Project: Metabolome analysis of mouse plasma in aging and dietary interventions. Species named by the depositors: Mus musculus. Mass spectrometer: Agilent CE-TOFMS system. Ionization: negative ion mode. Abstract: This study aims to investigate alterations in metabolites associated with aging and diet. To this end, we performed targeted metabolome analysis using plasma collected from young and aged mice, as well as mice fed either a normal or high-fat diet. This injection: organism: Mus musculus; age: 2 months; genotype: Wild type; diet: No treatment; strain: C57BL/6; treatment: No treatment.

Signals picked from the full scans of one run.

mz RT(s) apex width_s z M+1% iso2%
60.166 1082 6.7e3 5 - - -
60.147 1082 7.2e3 6 - - -
144.990 1082 2.3e3 5 - - -
61.235 1082 2.1e3 6 - - -
60.899 1083 2.6e3 10 - - -
152.063 1083 1.5e3 9 - - -
89.024 1084 1.4e3 9 - - -
118.551 1084 1.8e3 11 - - -
62.031 1086 2.4e3 3 - - -
118.046 1086 1.8e3 5 - - -
123.991 1086 1.6e3 13 - - -
61.645 1086 1.6e3 6 - - -
118.856 1086 1.5e3 4 - - -
58.677 1086 3.9e3 7 - - -
118.526 1086 1.8e3 6 - - -
62.066 1086 1.4e3 8 - - -
61.454 1087 1.8e3 9 - - -
65.998 1087 1.5e3 6 - - -
61.226 1088 2.2e3 7 - - -
60.486 1089 4.1e3 8 - - -
118.653 1089 1.8e3 5 - - -
121.585 1089 1.6e3 9 - - -
60.183 1090 6.5e3 4 - - -
92.195 1090 4.7e3 3 - - -
120.382 1090 4.5e3 3 - - -
120.421 1090 4.2e3 4 - - -
344.982 1090 1.6e3 7 - - -
62.093 1090 1.4e3 5 - - -
58.633 1091 3.6e3 4 - - -
120.567 1091 3.5e3 7 - - -
121.386 1091 2.0e3 11 - - -
118.084 1091 1.9e3 5 - - -
60.455 1092 4.2e3 5 - - -
61.112 1092 2.6e3 7 - - -
62.028 1092 2.5e3 13 - - -
152.058 1092 1.7e3 61 - - -
121.694 1092 1.4e3 6 - - -
77.997 1092 4.4e3 282 - - -
121.354 1093 2.1e3 9 - - -
121.894 1093 1.3e3 10 - - -
